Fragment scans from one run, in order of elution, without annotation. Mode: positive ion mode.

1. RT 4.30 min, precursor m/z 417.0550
- DOMINANT, > 50 %: 201.053,227.033
- INTERMEDIATE, 15–50 %: 267.081,279.138,293.040,293.068,298.052,310.082,311.058,339.050

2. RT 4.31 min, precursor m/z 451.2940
- DOMINANT, > 50 %: 159.120,169.105,199.114,205.168,213.130,263.184
- INTERMEDIATE, 15–50 %: 81.075,127.039,331.191,435.333

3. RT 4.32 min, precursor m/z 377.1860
- DOMINANT, > 50 %: 147.127,162.063,189.094,203.159,213.206,293.065,319.164,377.183
- INTERMEDIATE, 15–50 %: 260.095,332.069

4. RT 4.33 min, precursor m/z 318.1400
- DOMINANT, > 50 %: 300.158
- INTERMEDIATE, 15–50 %: 155.048,237.130
- MINOR, ≤ 15 %: 109.049,137.032,137.040,163.105,237.120,301.164,301.185

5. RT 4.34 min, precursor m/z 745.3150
- DOMINANT, > 50 %: 745.309
- INTERMEDIATE, 15–50 %: 239.038,385.043,437.232,728.894
- MINOR, ≤ 15 %: 339.093,373.104,513.065,568.526,728.787

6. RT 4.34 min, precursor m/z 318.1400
- DOMINANT, > 50 %: 300.162
- INTERMEDIATE, 15–50 %: 137.036,155.044,155.052,237.133
- MINOR, ≤ 15 %: 109.041,109.049,237.119,301.163,301.176

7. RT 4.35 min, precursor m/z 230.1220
- DOMINANT, > 50 %: 131.050
- INTERMEDIATE, 15–50 %: 148.077
- MINOR, ≤ 15 %: 77.041,103.052,121.072,130.066,132.053,132.060,149.078,212.147

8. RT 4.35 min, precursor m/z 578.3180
- DOMINANT, > 50 %: 89.060,133.085
- INTERMEDIATE, 15–50 %: 103.040,131.070,175.102,177.112,191.094,192.098,235.115,488.956

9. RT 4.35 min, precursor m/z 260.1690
- DOMINANT, > 50 %: 97.040,115.055,129.072,141.068,145.087,146.073,179.117,186.132,201.059,233.111

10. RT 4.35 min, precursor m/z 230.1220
- DOMINANT, > 50 %: 131.049
- INTERMEDIATE, 15–50 %: 130.064,148.075,148.083
- MINOR, ≤ 15 %: 103.054,121.066,132.053,136.110,197.121,212.143

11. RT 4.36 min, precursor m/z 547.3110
- DOMINANT, > 50 %: 89.061,133.088
- INTERMEDIATE, 15–50 %: 148.068,507.232
- MINOR, ≤ 15 %: 134.086,175.095,177.112,177.120,180.092,399.126

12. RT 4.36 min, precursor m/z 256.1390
- DOMINANT, > 50 %: 199.136
- INTERMEDIATE, 15–50 %: 184.112,198.128
- MINOR, ≤ 15 %: 157.089,171.105,185.115,200.138

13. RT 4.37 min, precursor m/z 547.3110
- DOMINANT, > 50 %: 133.087
- INTERMEDIATE, 15–50 %: 89.059
- MINOR, ≤ 15 %: 101.067,131.069,169.140,177.113,223.062,303.107,327.089,446.015

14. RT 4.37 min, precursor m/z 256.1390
- DOMINANT, > 50 %: 198.128,199.135
- INTERMEDIATE, 15–50 %: 184.112
- MINOR, ≤ 15 %: 171.108,200.140

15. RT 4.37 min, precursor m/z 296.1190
- DOMINANT, > 50 %: 149.020,158.116,197.041
- INTERMEDIATE, 15–50 %: 93.064,112.112,170.125,181.047,192.104,195.072,233.094

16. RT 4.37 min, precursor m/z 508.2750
- DOMINANT, > 50 %: 149.023,193.050,205.157,301.127,373.786,375.241,380.250,381.257,450.208,464.260

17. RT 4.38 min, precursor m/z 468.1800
- DOMINANT, > 50 %: 132.011,379.160
- INTERMEDIATE, 15–50 %: 132.020,347.183,349.203,380.161
- MINOR, ≤ 15 %: 303.203,335.176,337.200,404.190

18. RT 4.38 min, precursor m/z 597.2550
- DOMINANT, > 50 %: 97.027,206.050,225.143,313.072,327.168,426.103,539.271,557.283,580.416,581.390

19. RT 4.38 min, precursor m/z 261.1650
- DOMINANT, > 50 %: 97.039
- INTERMEDIATE, 15–50 %: 179.114
- MINOR, ≤ 15 %: 104.047,111.046,117.037,136.929,179.127,180.132,220.108,246.193

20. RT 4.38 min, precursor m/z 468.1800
- DOMINANT, > 50 %: 132.012,379.159
- INTERMEDIATE, 15–50 %: 303.197,349.200,380.163
- MINOR, ≤ 15 %: 275.178,319.198,335.169,347.189,450.190

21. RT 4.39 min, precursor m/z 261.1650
- DOMINANT, > 50 %: 97.038,97.044,179.117
- INTERMEDIATE, 15–50 %: 77.037,105.035,117.068,130.059,203.074
- MINOR, ≤ 15 %: 98.045,245.097

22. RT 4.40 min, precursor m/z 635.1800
- DOMINANT, > 50 %: 285.073,447.126
- INTERMEDIATE, 15–50 %: 171.064,171.077,189.074,327.086,448.136,475.121
- MINOR, ≤ 15 %: 85.027,430.126

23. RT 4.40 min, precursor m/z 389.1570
- DOMINANT, > 50 %: 101.067,147.058,204.064,273.034,326.266,348.226
- INTERMEDIATE, 15–50 %: 223.022,227.100,316.211,349.168

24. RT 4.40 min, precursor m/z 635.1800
- DOMINANT, > 50 %: 171.066,285.069,285.083,447.129
- INTERMEDIATE, 15–50 %: 83.054,129.056,189.073,371.101,617.279,621.025

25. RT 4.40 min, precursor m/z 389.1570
- DOMINANT, > 50 %: 134.060,176.043,205.145,257.078,349.173,369.131,371.171
- INTERMEDIATE, 15–50 %: 269.143,273.058,329.069

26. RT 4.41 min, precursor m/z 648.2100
- DOMINANT, > 50 %: 201.048,379.199,496.136,630.232
- INTERMEDIATE, 15–50 %: 368.057,376.080,452.702,478.115,630.181,639.040

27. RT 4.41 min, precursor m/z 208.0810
- DOMINANT, > 50 %: 84.960
- INTERMEDIATE, 15–50 %: 166.082,192.088,193.090
- MINOR, ≤ 15 %: 152.063,152.069,162.087,165.067,191.072,194.093

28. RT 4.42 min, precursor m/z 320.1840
- DOMINANT, > 50 %: 302.212
- INTERMEDIATE, 15–50 %: 187.151,256.206,274.218,275.217,302.226
- MINOR, ≤ 15 %: 124.115,229.193,259.158,303.207

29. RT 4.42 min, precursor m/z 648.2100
- DOMINANT, > 50 %: 630.220
- INTERMEDIATE, 15–50 %: 112.115,289.117,332.106,379.199,427.312,478.147,496.144,604.224,630.253

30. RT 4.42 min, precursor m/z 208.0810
- DOMINANT, > 50 %: 84.961
- INTERMEDIATE, 15–50 %: 165.071,193.088
- MINOR, ≤ 15 %: 77.039,93.077,105.073,135.075,152.061,152.068,192.086

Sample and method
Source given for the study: cover crops
Preparation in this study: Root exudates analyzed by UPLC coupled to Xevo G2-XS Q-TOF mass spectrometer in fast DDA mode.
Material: root exudate
Data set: CoverCrop RootExudates LCMS/MS DDA
